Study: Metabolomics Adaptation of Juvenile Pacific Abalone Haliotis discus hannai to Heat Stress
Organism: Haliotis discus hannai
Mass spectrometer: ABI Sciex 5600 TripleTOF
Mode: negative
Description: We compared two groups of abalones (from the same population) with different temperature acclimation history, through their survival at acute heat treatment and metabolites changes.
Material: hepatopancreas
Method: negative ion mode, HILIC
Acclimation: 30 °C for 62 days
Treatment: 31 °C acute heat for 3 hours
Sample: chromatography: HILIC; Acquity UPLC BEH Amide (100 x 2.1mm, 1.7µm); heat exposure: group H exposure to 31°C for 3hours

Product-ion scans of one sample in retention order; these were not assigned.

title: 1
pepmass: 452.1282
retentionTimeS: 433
mz: [118.049,113.021,214.063,232.081,370.221,72.994,80.914,170.046,175.021,79.959,83.050,102.021,115.006,124.007]
intensity: [100.0,66.7,66.7,66.7,66.7,33.3,33.3,33.3,33.3,28.6,28.6,28.6,28.6,28.6]

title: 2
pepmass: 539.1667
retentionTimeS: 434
mz: [161.044,221.063,383.113,101.023,119.036,179.052,419.130,425.130,263.075,323.079,479.008,485.148,495.195,503.151]
intensity: [100.0,100.0,100.0,66.7,66.7,66.7,66.7,66.7,33.3,33.3,33.3,33.3,33.3,33.3]

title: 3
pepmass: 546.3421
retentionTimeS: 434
mz: [483.312,61.991,87.012,161.053,404.108,411.156,440.118,486.115,539.339,102.033,198.049,202.952,212.989,221.063]
intensity: [100.0,20.2,13.4,6.7,6.7,6.7,6.7,6.7,6.7,5.8,5.8,5.8,5.8,5.8]

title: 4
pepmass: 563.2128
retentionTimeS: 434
mz: [161.046,179.054,383.121,221.065,281.084,101.025,503.154,328.115,263.075,143.036,97.027,234.063,341.106,425.127]
intensity: [100.0,51.4,38.6,30.9,29.9,26.8,18.3,17.3,15.1,14.7,10.4,10.4,10.4,10.4]

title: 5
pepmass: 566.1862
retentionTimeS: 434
mz: [61.988,306.067,304.059,128.039,143.048,161.043,175.019,177.034,179.058,182.011,272.086,281.082,282.088,338.045]
intensity: [100.0,17.3,10.9,5.5,5.5,5.5,5.5,5.5,5.5,5.5,5.5,5.5,5.5,5.5]

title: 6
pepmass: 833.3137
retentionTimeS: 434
mz: [753.205,61.989,306.072,509.110,803.767,226.992,278.072,323.102,329.172,330.193,381.215,383.108,430.163,456.182]
intensity: [100.0,50.0,50.0,50.0,50.0,42.9,42.9,42.9,42.9,42.9,42.9,42.9,42.9,42.9]

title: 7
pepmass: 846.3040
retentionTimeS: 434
mz: [846.296,643.223,806.263,300.058,301.057,341.169,494.001,539.150,599.179,726.188,802.285,828.254,833.313,843.608]
intensity: [100.0,3.6,2.4,1.2,1.2,1.2,1.2,1.2,1.2,1.2,1.2,1.2,1.2,1.2]

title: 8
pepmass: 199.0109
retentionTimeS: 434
mz: [78.968,96.971,116.962,135.050,180.945,87.007,103.029,127.075,155.017]
intensity: [100.0,100.0,100.0,100.0,100.0,85.7,85.7,85.7,85.7]

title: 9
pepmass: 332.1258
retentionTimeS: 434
mz: [199.073,207.039,76.967,87.008,137.075,145.052,155.080,158.038,224.068,270.177,279.064,42.003,61.992,78.960]
intensity: [100.0,66.7,33.3,33.3,33.3,33.3,33.3,33.3,33.3,33.3,33.3,28.6,28.6,28.6]

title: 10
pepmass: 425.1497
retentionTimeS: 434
mz: [61.987,59.020,71.012,89.028,101.022,113.017,179.045,225.053,61.002,80.914,85.033,88.044,96.955,99.007]
intensity: [100.0,50.0,50.0,50.0,50.0,50.0,50.0,50.0,42.8,42.8,42.8,42.8,42.8,42.8]

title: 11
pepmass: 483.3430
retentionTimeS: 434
mz: [87.003,112.953,61.993,96.959,140.985,142.048,175.021,179.056,221.061,247.068,356.247,425.101,465.283,466.278]
intensity: [100.0,66.7,33.3,33.3,33.3,33.3,33.3,33.3,33.3,33.3,33.3,33.3,33.3,33.3]

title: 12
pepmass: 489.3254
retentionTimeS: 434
mz: [61.988,426.299,483.321,373.139,375.135,68.001,72.996,162.030,163.003,179.052,183.091,198.117,202.065,226.041]
intensity: [100.0,100.0,66.7,33.3,33.3,28.6,28.6,28.6,28.6,28.6,28.6,28.6,28.6,28.6]

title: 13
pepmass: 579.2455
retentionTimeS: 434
mz: [219.062,377.154,87.008,144.065,188.088,201.051,126.905,170.045,245.084,535.219,104.034,145.064,175.071,289.135]
intensity: [100.0,17.3,10.1,7.7,7.7,7.7,5.7,5.7,5.7,5.7,3.8,3.8,3.8,3.8]

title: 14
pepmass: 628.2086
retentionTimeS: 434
mz: [124.007,219.066,300.037,245.071,377.160,464.138,470.271,473.186,548.194,561.175,579.211,79.955,276.023,280.178]
intensity: [100.0,28.1,18.8,9.4,9.4,9.4,9.4,9.4,9.4,9.4,9.4,8.0,8.0,8.0]

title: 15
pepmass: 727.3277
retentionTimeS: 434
mz: [683.258,124.006,563.217,687.205,161.043,422.134,424.412,519.177,626.209,667.100,718.826,61.990,247.097,250.101]
intensity: [100.0,40.0,40.0,40.0,20.0,20.0,20.0,20.0,20.0,20.0,20.0,17.1,17.1,17.1]

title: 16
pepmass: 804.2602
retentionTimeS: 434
mz: [300.054,804.266,683.236,727.291,321.014,727.124,759.280,87.016,101.023,165.008,170.043,204.069,225.988,232.077]
intensity: [100.0,44.9,22.5,22.5,11.2,11.2,11.2,9.6,9.6,9.6,9.6,9.6,9.6,9.6]

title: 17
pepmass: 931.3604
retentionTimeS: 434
mz: [300.044,206.183,456.045,630.238,696.205,804.278,913.345,928.300,928.420,176.026,191.054,321.062,361.048,434.072]
intensity: [100.0,50.0,50.0,50.0,50.0,50.0,50.0,50.0,50.0,42.9,42.9,42.9,42.9,42.9]

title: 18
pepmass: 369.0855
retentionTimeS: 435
mz: [61.989,131.040,157.009,59.013,72.994,89.022,101.022,113.030,193.035,195.057,71.011,78.957,83.010,95.012]
intensity: [100.0,100.0,100.0,66.7,66.7,66.7,66.7,66.7,66.7,66.7,33.3,33.3,33.3,33.3]

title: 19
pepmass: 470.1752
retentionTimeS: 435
mz: [249.056,351.093,58.032,146.045,207.049,112.021,113.023,189.041,253.044,339.196,369.033,452.080,41.999,59.019]
intensity: [100.0,75.0,50.0,50.0,50.0,25.0,25.0,25.0,25.0,25.0,25.0,25.0,21.4,21.4]

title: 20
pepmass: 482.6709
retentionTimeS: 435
mz: [87.005,175.021,340.938,367.116,389.058,88.036,101.025,157.015,259.009,309.128,349.105,357.085,372.087,464.317]
intensity: [100.0,100.0,100.0,100.0,100.0,50.0,50.0,50.0,50.0,50.0,50.0,50.0,50.0,50.0]

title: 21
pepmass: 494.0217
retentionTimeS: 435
mz: [182.003,61.988,105.039,115.000,124.004,183.027,185.007,219.978,237.969,273.026,359.983,405.952,303.983,314.999]
intensity: [100.0,50.0,50.0,50.0,50.0,50.0,50.0,50.0,50.0,50.0,50.0,50.0,42.8,42.8]

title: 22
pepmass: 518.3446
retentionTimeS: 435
mz: [61.990,455.295,224.051,359.959,457.174,474.186,500.196,66.009,98.972,109.063,120.007,122.967,133.015,148.027]
intensity: [100.0,60.0,20.0,20.0,20.0,20.0,20.0,17.1,17.1,17.1,17.1,17.1,17.1,17.1]

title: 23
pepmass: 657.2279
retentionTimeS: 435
mz: [577.234,413.162,498.139,507.042,613.209,627.180,639.114,655.122,206.059,224.063,246.115,247.092,272.105,453.219]
intensity: [100.0,33.3,33.3,33.3,33.3,33.3,33.3,33.3,28.6,28.6,28.6,28.6,28.6,28.6]

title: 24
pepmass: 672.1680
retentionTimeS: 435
mz: [300.049,657.192,526.065,446.112,577.244,612.107,628.144,654.270,78.957,79.955,87.012,122.981,124.020,141.015]
intensity: [100.0,62.0,31.0,15.5,15.5,15.5,15.5,15.5,13.3,13.3,13.3,13.3,13.3,13.3]

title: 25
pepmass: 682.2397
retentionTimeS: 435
mz: [61.989,96.966,311.158,638.208,672.289,673.777,72.993,124.009,141.015,181.060,209.957,211.084,230.011,272.096]
intensity: [100.0,25.0,25.0,25.0,25.0,25.0,21.4,21.4,21.4,21.4,21.4,21.4,21.4,21.4]

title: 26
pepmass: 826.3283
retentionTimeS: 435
mz: [473.189,664.138,682.142,725.246,746.137,95.976,203.017,206.009,227.067,233.063,265.042,270.092,311.168,322.029]
intensity: [100.0,100.0,100.0,100.0,100.0,85.7,85.7,85.7,85.7,85.7,85.7,85.7,85.7,85.7]

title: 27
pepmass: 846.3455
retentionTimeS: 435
mz: [643.213,182.020,300.044,494.001,539.180,583.195,599.152,726.007,784.076,786.069,802.230,806.267,826.322,183.076]
intensity: [100.0,25.0,25.0,25.0,25.0,25.0,25.0,25.0,25.0,25.0,25.0,25.0,25.0,21.4]

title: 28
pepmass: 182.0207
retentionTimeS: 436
mz: [79.961,42.004,108.994,65.999,84.023,94.033,106.982,118.030]
intensity: [100.0,25.0,25.0,21.4,21.4,21.4,21.4,21.4]

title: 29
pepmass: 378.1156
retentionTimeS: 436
mz: [78.962,174.947,272.089,61.990,96.972,113.026,128.033,143.052,156.937,160.003,167.049,179.052,210.081,306.077]
intensity: [100.0,100.0,100.0,33.3,33.3,33.3,33.3,33.3,33.3,33.3,33.3,33.3,33.3,33.3]

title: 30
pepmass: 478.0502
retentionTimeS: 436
mz: [203.995,182.013,113.023,193.025,456.051,121.033,125.024,237.999,340.038,456.279]
intensity: [100.0,20.7,10.5,7.9,7.9,5.3,5.3,5.3,5.3,5.3]

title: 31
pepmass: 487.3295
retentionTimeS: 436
mz: [116.933,203.991,85.027,113.024,119.036,159.006,179.058,205.066,229.011,304.033,358.178,397.086,427.080,451.328]
intensity: [100.0,100.0,50.0,50.0,50.0,50.0,50.0,50.0,50.0,50.0,50.0,50.0,50.0,50.0]

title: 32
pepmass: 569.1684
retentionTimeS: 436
mz: [116.927,311.170,305.075,404.962,487.135,487.303,89.044,96.967,98.023,99.932,129.019,131.037,142.030,152.071]
intensity: [100.0,75.0,25.0,25.0,25.0,25.0,21.4,21.4,21.4,21.4,21.4,21.4,21.4,21.4]

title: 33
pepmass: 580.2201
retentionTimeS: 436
mz: [87.008,219.060,306.062,527.158,562.158,569.204,177.033,179.052,189.082,283.053,311.170,433.122,544.178,562.048]
intensity: [100.0,100.0,100.0,100.0,100.0,100.0,50.0,50.0,50.0,50.0,50.0,50.0,50.0,50.0]

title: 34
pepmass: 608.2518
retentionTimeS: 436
mz: [590.221,122.977,128.030,588.420,591.198,61.989,124.007,155.000,275.106,314.105,410.197,426.131,443.164,461.155]
intensity: [100.0,21.7,21.7,21.7,21.7,10.9,10.9,10.9,10.9,10.9,10.9,10.9,10.9,10.9]

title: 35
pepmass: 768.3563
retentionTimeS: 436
mz: [724.300,608.230,157.059,411.117,503.199,560.224,604.261,667.271,237.060,264.064,547.244,576.205,590.221,687.213]
intensity: [100.0,60.3,40.2,40.2,40.2,40.2,40.2,40.2,20.1,20.1,20.1,20.1,20.1,20.1]

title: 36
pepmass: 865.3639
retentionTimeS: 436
mz: [761.269,768.326,277.096,281.089,409.130,411.117,547.221,681.214,719.268,724.300,847.299,149.045,365.081,604.257]
intensity: [100.0,74.1,29.8,29.8,29.8,29.8,29.8,29.8,29.8,29.8,29.8,14.9,14.9,14.9]

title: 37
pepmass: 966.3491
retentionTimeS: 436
mz: [761.269,719.234,865.178,865.369,906.267,948.201,149.050,305.758,320.025,338.043,347.097,351.046,360.055,434.061]
intensity: [100.0,50.0,50.0,50.0,50.0,50.0,42.8,42.8,42.8,42.8,42.8,42.8,42.8,42.8]

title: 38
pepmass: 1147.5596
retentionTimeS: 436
mz: [966.275,957.349,49.989,203.997,241.003,309.057,468.168,527.194,545.152,599.211,643.353,655.198,686.248,707.220]
intensity: [100.0,25.0,21.4,21.4,21.4,21.4,21.4,21.4,21.4,21.4,21.4,21.4,21.4,21.4]

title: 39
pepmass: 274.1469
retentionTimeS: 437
mz: [78.959,96.972,59.014,61.992,100.078,145.101,214.144,83.051,94.030,101.023,115.002,122.028,130.093,141.064]
intensity: [100.0,100.0,50.0,50.0,50.0,50.0,50.0,42.8,42.8,42.8,42.8,42.8,42.8,42.8]

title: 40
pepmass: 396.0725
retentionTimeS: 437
mz: [61.989,99.007,80.961,143.030,174.024,243.019,59.013,71.013,85.999,89.025,96.047,98.029,105.994,109.068]
intensity: [100.0,100.0,50.0,50.0,50.0,50.0,42.8,42.8,42.8,42.8,42.8,42.8,42.8,42.8]

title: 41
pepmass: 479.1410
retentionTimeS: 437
mz: [442.960,145.055,204.005,204.994,303.080,112.034,113.026,175.028,181.988,198.012,229.089,306.070,358.098,398.061]
intensity: [100.0,66.7,66.7,66.7,66.7,33.3,33.3,33.3,33.3,33.3,33.3,33.3,33.3,33.3]

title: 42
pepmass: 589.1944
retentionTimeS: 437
mz: [427.109,89.017,113.023,307.071,424.033,424.997,443.031,507.084,529.145,553.366,571.267,78.958,112.037,135.970]
intensity: [100.0,50.0,50.0,50.0,50.0,50.0,50.0,50.0,50.0,50.0,50.0,42.8,42.8,42.8]

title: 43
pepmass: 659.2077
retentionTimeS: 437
mz: [596.407,579.218,61.987,464.181,589.157,155.000,207.019,560.989,619.140,642.127,81.034,87.008,124.012,141.019]
intensity: [100.0,38.9,25.9,25.9,25.9,13.0,13.0,13.0,13.0,13.0,11.1,11.1,11.1,11.1]

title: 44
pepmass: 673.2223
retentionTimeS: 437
mz: [573.163,593.230,321.077,89.028,113.026,175.027,659.179,96.967,243.047,251.072,301.055,367.086,427.100,429.130]
intensity: [100.0,22.5,16.9,11.2,11.2,11.2,11.2,5.6,5.6,5.6,5.6,5.6,5.6,5.6]

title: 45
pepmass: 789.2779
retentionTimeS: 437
mz: [673.194,573.160,689.226,547.021,593.233,627.001,709.259,41.999,72.994,113.030,133.013,156.069,213.119,214.074]
intensity: [100.0,40.0,40.0,20.0,20.0,20.0,20.0,17.1,17.1,17.1,17.1,17.1,17.1,17.1]

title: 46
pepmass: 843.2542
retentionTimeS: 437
mz: [789.217,497.155,763.306,339.054,783.310,825.132,61.991,166.024,177.057,202.125,212.117,226.014,282.018,316.998]
intensity: [100.0,66.6,66.6,33.3,33.3,33.3,28.6,28.6,28.6,28.6,28.6,28.6,28.6,28.6]

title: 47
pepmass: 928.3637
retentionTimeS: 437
mz: [61.988,843.258,799.241,866.340,868.310,910.337,116.031,124.009,141.017,161.048,191.062,256.080,300.054,316.108]
intensity: [100.0,66.6,33.3,33.3,33.3,33.3,28.6,28.6,28.6,28.6,28.6,28.6,28.6,28.6]

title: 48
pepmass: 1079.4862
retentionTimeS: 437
mz: [928.327,55.915,257.039,341.081,422.073,474.055,485.512,504.129,648.041,668.764,752.184,760.195,809.460,864.802]
intensity: [100.0,28.6,28.6,28.6,28.6,28.6,28.6,28.6,28.6,28.6,28.6,28.6,28.6,28.6]

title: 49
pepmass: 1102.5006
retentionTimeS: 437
mz: [1079.442,1099.047,1099.601,175.028,229.119,541.039,572.252,658.115,735.306,763.896,765.645,778.307,819.293,839.272]
intensity: [100.0,50.0,50.0,42.9,42.9,42.9,42.9,42.9,42.9,42.9,42.9,42.9,42.9,42.9]

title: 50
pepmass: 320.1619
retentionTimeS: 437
mz: [61.988,257.164]
intensity: [100.0,4.1]

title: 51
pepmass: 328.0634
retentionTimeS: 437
mz: [240.070,61.991,196.083,114.056,131.093,239.060,257.115,268.036,284.186,309.902,83.051,91.923,93.044,96.969]
intensity: [100.0,66.7,66.7,33.3,33.3,33.3,33.3,33.3,33.3,33.3,28.6,28.6,28.6,28.6]

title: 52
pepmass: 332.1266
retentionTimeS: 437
mz: [128.035,185.057,124.035,145.057,146.042,167.045,59.018,74.025,78.962,86.026,102.058,141.070,159.075,168.035]
intensity: [100.0,100.0,66.7,66.7,66.7,66.7,33.3,33.3,33.3,33.3,33.3,33.3,33.3,33.3]

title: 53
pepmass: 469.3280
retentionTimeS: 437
mz: [111.021,59.015,211.003,119.030,128.033,141.017,240.057,245.071,338.185,425.133,451.232,452.277,61.991,78.960]
intensity: [100.0,40.0,40.0,20.0,20.0,20.0,20.0,20.0,20.0,20.0,20.0,20.0,17.2,17.2]

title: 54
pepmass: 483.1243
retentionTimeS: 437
mz: [87.008,175.019,469.302,101.023,145.013,307.066,61.988,73.036,99.007,113.027,141.015,142.001,157.015,179.063]
intensity: [100.0,100.0,75.0,50.0,50.0,50.0,25.0,25.0,25.0,25.0,25.0,25.0,25.0,25.0]

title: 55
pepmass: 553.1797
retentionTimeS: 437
mz: [377.110,227.071,271.095,315.076,333.105,465.180,483.318,490.319,501.126,105.970,141.003,219.108,259.020,289.047]
intensity: [100.0,24.6,24.6,24.6,24.6,24.6,24.6,24.6,24.6,12.3,12.3,12.3,12.3,12.3]

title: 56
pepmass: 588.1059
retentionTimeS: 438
mz: [442.025,362.036,553.157,135.969,150.043,154.051,158.927,179.056,304.986,321.029,377.118,388.042,410.128,424.009]
intensity: [100.0,50.0,50.0,25.0,25.0,25.0,25.0,25.0,25.0,25.0,25.0,25.0,25.0,25.0]

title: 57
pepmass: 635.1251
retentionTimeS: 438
mz: [215.000,303.041,321.046,331.054,411.002,588.286,617.221,96.959,173.013,179.054,265.154,383.091,401.010,509.050]
intensity: [100.0,100.0,100.0,100.0,100.0,100.0,100.0,50.0,50.0,50.0,50.0,50.0,50.0,50.0]

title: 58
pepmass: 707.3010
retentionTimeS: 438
mz: [434.183,635.095,87.012,272.079,215.076,247.095,477.153,486.183,569.085,619.265,663.247,101.018,119.059,122.983]
intensity: [100.0,100.0,50.0,50.0,25.0,25.0,25.0,25.0,25.0,25.0,25.0,21.4,21.4,21.4]

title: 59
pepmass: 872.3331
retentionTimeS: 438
mz: [707.294,434.183,752.068,812.140,832.267,68.005,126.902,141.015,203.109,203.993,257.004,285.132,291.062,294.143]
intensity: [100.0,25.0,25.0,25.0,25.0,21.4,21.4,21.4,21.4,21.4,21.4,21.4,21.4,21.4]

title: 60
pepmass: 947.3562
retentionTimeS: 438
mz: [872.306,827.235,887.081,887.199,202.058,269.042,322.077,323.029,334.073,356.209,422.113,442.096,496.043,540.313]
intensity: [100.0,33.3,33.3,33.3,28.6,28.6,28.6,28.6,28.6,28.6,28.6,28.6,28.6,28.6]
